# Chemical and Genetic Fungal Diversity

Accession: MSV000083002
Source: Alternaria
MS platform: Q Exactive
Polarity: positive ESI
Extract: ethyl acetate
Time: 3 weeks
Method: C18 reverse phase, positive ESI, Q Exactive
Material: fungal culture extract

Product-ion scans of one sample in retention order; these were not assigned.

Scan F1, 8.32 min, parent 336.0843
336.0844, 397 | 313.0685, 402 | 295.0576, 218 |
290.0526, 70 | 280.0222, 76 | 257.0799, 71 |
257.0059, 97 | 238.9954, 298 | 233.9903, 150 |
229.9588, 999 | 215.9796, 60 | 211.0006, 91 |
187.9847, 94 | 95.0853, 55

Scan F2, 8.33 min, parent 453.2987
435.2886, 556 | 421.2705, 688 | 413.3040, 621 |
407.2937, 675 | 393.2782, 999 | 375.2674, 495 |
260.1277, 565 | 175.1478, 953 | 133.1010, 466 |
95.0853, 581 | 85.0646, 716 | 83.0854, 670 |
81.0697, 616 | 69.0698, 987

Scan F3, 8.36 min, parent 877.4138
681.3122, 251 | 680.3087, 999 | 662.2993, 436 |
637.2915, 226 | 610.2629, 193 | 609.2595, 837 |
607.2455, 213 | 483.2053, 311 | 465.1307, 998 |
448.1277, 697 | 438.1432, 692 | 412.1559, 289 |
392.0655, 621 | 364.0705, 297

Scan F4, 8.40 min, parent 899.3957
899.3954, 120 | 681.3118, 188 | 680.3090, 769 |
637.2914, 281 | 610.2627, 217 | 609.2598, 999 |
466.1334, 143 | 465.1307, 942 | 442.2031, 110 |
440.1878, 132 | 438.1432, 207 | 421.1412, 134 |
412.1558, 362 | 364.0706, 113

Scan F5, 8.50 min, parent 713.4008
302.0707, 85 | 301.0674, 999 | 298.1042, 24 |
283.0571, 141 | 258.0812, 23 | 257.0778, 366

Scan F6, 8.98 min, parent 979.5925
979.5920, 999 | 818.5446, 13 | 817.5399, 48 |
700.3560, 80 | 699.3527, 413 | 575.5015, 23 |
538.3054, 46 | 537.3020, 321 | 421.1303, 24 |
365.1040, 47 | 347.0933, 21 | 307.2813, 16 |
306.2781, 78 | 259.0780, 14

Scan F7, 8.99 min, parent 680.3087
680.3094, 316 | 637.2915, 236 | 610.2631, 171 |
609.2598, 781 | 466.1337, 126 | 465.1306, 999 |
442.2029, 104 | 440.1881, 123 | 438.1432, 220 |
421.1406, 144 | 412.1558, 358 | 364.0706, 124 |
336.0757, 103 | 288.0522, 95

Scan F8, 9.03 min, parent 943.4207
943.4202, 124 | 734.3167, 158 | 724.3347, 131 |
680.3093, 98 | 653.2855, 49 | 621.2601, 76 |
609.2597, 114 | 479.1459, 108 | 465.1304, 105 |
422.0760, 84 | 412.1564, 52 | 233.0971, 59 |
232.0939, 999 | 176.0314, 467

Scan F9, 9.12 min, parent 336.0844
336.0845, 407 | 313.0685, 396 | 295.0577, 205 |
290.0525, 55 | 280.0219, 99 | 257.0799, 50 |
257.0060, 125 | 238.9955, 353 | 233.9903, 147 |
229.9589, 999 | 215.9798, 62 | 211.0007, 99 |
187.9848, 85 | 81.0697, 45

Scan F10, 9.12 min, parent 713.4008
435.3235, 35 | 302.0709, 81 | 301.0674, 999 |
298.1048, 23 | 283.0571, 125 | 258.0818, 28 |
257.0778, 355 | 109.1010, 21 | 107.0854, 20 |
95.0853, 31 | 81.0697, 28 | 69.0699, 38

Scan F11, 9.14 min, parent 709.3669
395.3307, 29 | 378.3225, 21 | 377.3194, 49 |
302.0710, 78 | 301.0674, 999 | 298.1042, 24 |
283.0570, 136 | 258.0810, 27 | 257.0778, 340 |
69.0698, 48

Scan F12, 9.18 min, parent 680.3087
680.3093, 350 | 637.2910, 260 | 610.2628, 166 |
609.2597, 824 | 466.1334, 136 | 465.1306, 999 |
447.1173, 97 | 440.1879, 109 | 438.1433, 202 |
421.1407, 130 | 412.1558, 370 | 364.0706, 119 |
336.0753, 99 | 270.0416, 98

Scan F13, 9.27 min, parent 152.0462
138.9797, 48 | 133.9743, 53 | 117.9592, 23 |
115.9637, 90 | 112.0175, 268 | 111.0199, 999 |
110.0598, 35 | 100.0139, 67 | 98.0070, 37 |
97.0093, 155 | 89.0017, 105 | 88.0040, 368 |
78.9986, 45

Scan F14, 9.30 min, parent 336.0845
336.0844, 551 | 314.0714, 43 | 313.0685, 480 |
295.0576, 243 | 290.0529, 71 | 280.0219, 117 |
257.0061, 113 | 238.9955, 351 | 233.9902, 158 |
229.9589, 999 | 215.9795, 55 | 211.0006, 108 |
187.9848, 88 | 169.9742, 45

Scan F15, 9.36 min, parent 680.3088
680.3085, 320 | 637.2908, 240 | 610.2627, 146 |
609.2593, 778 | 466.1335, 115 | 465.1304, 999 |
442.2024, 92 | 440.1877, 110 | 438.1431, 196 |
421.1407, 123 | 412.1555, 342 | 364.0704, 125 |
336.0745, 89 | 288.0521, 90

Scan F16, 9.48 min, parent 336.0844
336.0844, 438 | 313.0683, 390 | 295.0577, 209 |
290.0522, 69 | 280.0219, 88 | 257.0061, 107 |
238.9954, 323 | 233.9902, 138 | 229.9588, 999 |
215.9796, 62 | 211.0006, 92 | 198.1122, 37 |
187.9848, 93 | 169.9740, 46

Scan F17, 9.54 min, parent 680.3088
680.3055, 314 | 637.2914, 249 | 610.2628, 195 |
609.2596, 815 | 466.1332, 138 | 465.1305, 999 |
442.2038, 98 | 440.1875, 111 | 438.1432, 201 |
421.1409, 121 | 412.1557, 323 | 364.0707, 119 |
336.0754, 97 | 270.0418, 97

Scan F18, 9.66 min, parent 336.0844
336.0844, 433 | 313.0683, 401 | 295.0576, 216 |
290.0526, 67 | 280.0216, 101 | 257.0060, 111 |
238.9954, 352 | 233.9902, 142 | 229.9588, 999 |
215.9797, 60 | 211.0005, 105 | 198.1123, 37 |
187.9849, 92 | 169.9740, 54

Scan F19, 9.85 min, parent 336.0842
336.0844, 438 | 313.0686, 378 | 295.0579, 216 |
290.0529, 70 | 280.0222, 108 | 257.0060, 127 |
238.9955, 354 | 233.9901, 145 | 229.9589, 999 |
215.9796, 68 | 211.0008, 101 | 198.1119, 46 |
187.9848, 96 | 169.9737, 49

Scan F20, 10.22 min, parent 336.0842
336.0843, 344 | 313.0686, 366 | 295.0578, 195 |
290.0520, 60 | 280.0220, 96 | 257.0059, 125 |
238.9954, 347 | 233.9901, 140 | 229.9589, 999 |
215.9792, 53 | 211.0006, 104 | 198.1122, 56 |
187.9847, 80 | 169.9733, 54

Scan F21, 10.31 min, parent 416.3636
416.3636, 859 | 398.2679, 34 | 205.1220, 26 |
200.0913, 40 | 192.1098, 27 | 191.1063, 296 |
177.0906, 41 | 164.0828, 51 | 152.0822, 113 |
151.0750, 999 | 150.0672, 278 | 122.0724, 22

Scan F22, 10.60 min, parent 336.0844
336.0841, 425 | 313.0688, 349 | 295.0576, 192 |
290.0522, 76 | 280.0222, 77 | 257.0060, 106 |
238.9957, 279 | 233.9899, 149 | 229.9588, 999 |
211.0008, 88 | 198.1118, 64 | 187.9849, 104 |
169.9743, 55 | 123.0439, 50

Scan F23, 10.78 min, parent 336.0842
336.0842, 671 | 314.0705, 57 | 313.0683, 530 |
295.0578, 262 | 290.0519, 76 | 280.0218, 116 |
257.0062, 125 | 238.9956, 363 | 233.9902, 136 |
229.9589, 999 | 215.9794, 49 | 211.0006, 108 |
198.1122, 65 | 187.9850, 90

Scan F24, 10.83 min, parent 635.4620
635.4618, 999 | 496.4194, 79 | 495.4157, 448 |
307.2818, 10 | 276.2676, 14 | 163.0361, 107 |
81.0698, 11

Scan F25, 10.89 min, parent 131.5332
120.0254, 23 | 115.9637, 101 | 112.0176, 197 |
111.0200, 999 | 110.0196, 74 | 100.0112, 42 |
98.0071, 65 | 97.0094, 226 | 89.0018, 67 |
88.0040, 326 | 87.0039, 70 | 86.0964, 91 |
74.0963, 41 | 72.0808, 39

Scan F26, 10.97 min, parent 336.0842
336.0844, 614 | 314.0702, 49 | 313.0685, 503 |
295.0577, 297 | 290.0532, 76 | 280.0220, 126 |
257.0062, 120 | 238.9956, 372 | 233.9902, 152 |
229.9589, 999 | 215.9797, 68 | 211.0000, 115 |
187.9850, 98 | 169.9745, 62

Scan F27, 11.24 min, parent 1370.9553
708.5075, 97 | 665.4573, 57 | 664.4543, 319 |
663.4510, 763 | 608.3924, 176 | 607.3891, 468 |
552.3305, 167 | 551.3269, 524 | 496.2678, 283 |
495.2642, 999 | 440.2051, 113 | 439.2016, 442 |
383.1393, 137 | 327.0765, 34

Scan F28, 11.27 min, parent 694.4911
664.4536, 126 | 663.4510, 453 | 608.3918, 113 |
607.3893, 484 | 552.3299, 100 | 551.3272, 513 |
496.2681, 184 | 495.2646, 999 | 440.2054, 71 |
439.2019, 506 | 384.1412, 21 | 383.1395, 196 |
327.0778, 50 | 57.0701, 71

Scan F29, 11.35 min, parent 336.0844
336.0835, 264 | 313.0681, 267 | 295.0577, 127 |
280.0237, 77 | 257.0809, 46 | 257.0065, 93 |
238.9960, 324 | 233.9904, 114 | 229.9589, 999 |
211.0011, 125 | 187.9851, 99 | 169.9742, 43 |
163.1110, 41 | 121.1011, 35

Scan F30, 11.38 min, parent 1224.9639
663.4507, 171 | 607.3893, 209 | 552.3296, 47 |
551.3271, 300 | 496.2673, 94 | 495.2645, 668 |
440.2061, 47 | 439.2017, 376 | 383.1397, 158 |
324.2886, 294 | 307.2836, 81 | 306.2782, 999 |
300.2890, 62 | 282.2784, 170

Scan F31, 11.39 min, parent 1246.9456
686.4368, 52 | 685.4331, 216 | 585.5028, 165 |
584.4991, 999

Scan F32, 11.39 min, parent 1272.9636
686.4356, 33 | 685.4319, 160 | 611.5175, 194 |
610.5142, 999

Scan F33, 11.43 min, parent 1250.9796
663.4512, 165 | 607.3890, 238 | 551.3271, 297 |
496.2677, 112 | 495.2644, 752 | 440.2059, 57 |
439.2017, 461 | 383.1394, 209 | 327.0767, 58 |
326.3041, 133 | 324.2885, 272 | 308.2938, 388 |
307.2841, 76 | 306.2782, 999

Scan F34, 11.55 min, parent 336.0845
336.0843, 454 | 313.0684, 390 | 295.0575, 213 |
290.0514, 76 | 280.0222, 102 | 257.0061, 107 |
238.9954, 369 | 233.9901, 138 | 229.9590, 999 |
215.9795, 55 | 211.0006, 101 | 187.9846, 113 |
169.9743, 67 | 123.0436, 49

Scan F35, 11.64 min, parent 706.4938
664.4541, 68 | 663.4504, 179 | 608.3930, 70 |
607.3889, 248 | 552.3274, 69 | 551.3268, 382 |
496.2678, 168 | 495.2649, 999 | 440.2061, 107 |
439.2018, 626 | 383.1389, 262 | 327.0761, 52 |
283.2627, 54 | 57.0701, 79

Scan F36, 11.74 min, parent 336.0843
336.0842, 316 | 313.0686, 347 | 295.0579, 174 |
290.0526, 68 | 280.0222, 122 | 257.0067, 99 |
238.9953, 313 | 233.9905, 161 | 229.9589, 999 |
215.9803, 63 | 211.0007, 94 | 187.9849, 101 |
169.9743, 55 | 121.1008, 45

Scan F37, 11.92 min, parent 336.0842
336.0843, 534 | 314.0709, 58 | 313.0684, 480 |
295.0575, 277 | 290.0526, 60 | 280.0221, 127 |
257.0062, 134 | 238.9955, 354 | 233.9901, 116 |
229.9589, 999 | 215.9793, 63 | 211.0004, 97 |
187.9848, 91 | 169.9745, 58

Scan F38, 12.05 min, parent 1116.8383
1116.8384, 686 | 1048.7274, 28 | 920.7358, 256 |
919.7324, 999 | 918.7205, 52 | 640.4958, 44 |
639.4936, 227 | 637.4771, 73 | 321.2389, 109 |
319.2235, 102 | 220.0898, 230 | 109.0983, 27 |
95.0829, 49 | 81.0676, 36

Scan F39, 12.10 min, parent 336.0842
336.0842, 363 | 314.0680, 75 | 313.0682, 360 |
295.0575, 218 | 291.0503, 59 | 290.0525, 61 |
280.0218, 84 | 257.0059, 98 | 238.9953, 321 |
233.9900, 153 | 229.9587, 999 | 215.9794, 55 |
211.0005, 105 | 187.9847, 84

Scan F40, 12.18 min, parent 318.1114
318.1117, 109 | 313.1063, 46 | 296.0993, 30 |
295.0956, 397 | 291.0939, 20 | 290.0903, 302 |
277.0852, 85 | 273.0833, 58 | 272.0798, 999 |
254.0688, 117 | 253.0370, 24 | 236.0572, 35 |
229.0742, 36 | 60.0445, 33

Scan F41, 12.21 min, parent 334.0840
334.0839, 417 | 311.0681, 262 | 294.0604, 97 |
293.0575, 999 | 292.0609, 34 | 289.0551, 63 |
288.0522, 810 | 287.0556, 82 | 271.0443, 60 |
270.0416, 788 | 269.0449, 30 | 252.0304, 96 |
176.9840, 57 | 158.9735, 120

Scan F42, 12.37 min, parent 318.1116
295.8676, 196 | 295.0955, 245 | 290.0904, 318 |
277.8585, 106 | 276.8963, 161 | 273.0830, 66 |
272.8542, 750 | 272.0798, 999 | 254.8436, 347 |
254.0686, 121 | 253.8802, 180 | 244.8592, 299 |
215.9007, 80 | 198.8541, 84

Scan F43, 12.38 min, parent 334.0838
334.0837, 137 | 312.0711, 25 | 311.0679, 263 |
294.0602, 94 | 293.0573, 999 | 289.0551, 69 |
288.0520, 930 | 271.0439, 66 | 270.0415, 846 |
269.0099, 22 | 252.0303, 85 | 224.0359, 23 |
176.9840, 44 | 158.9734, 128
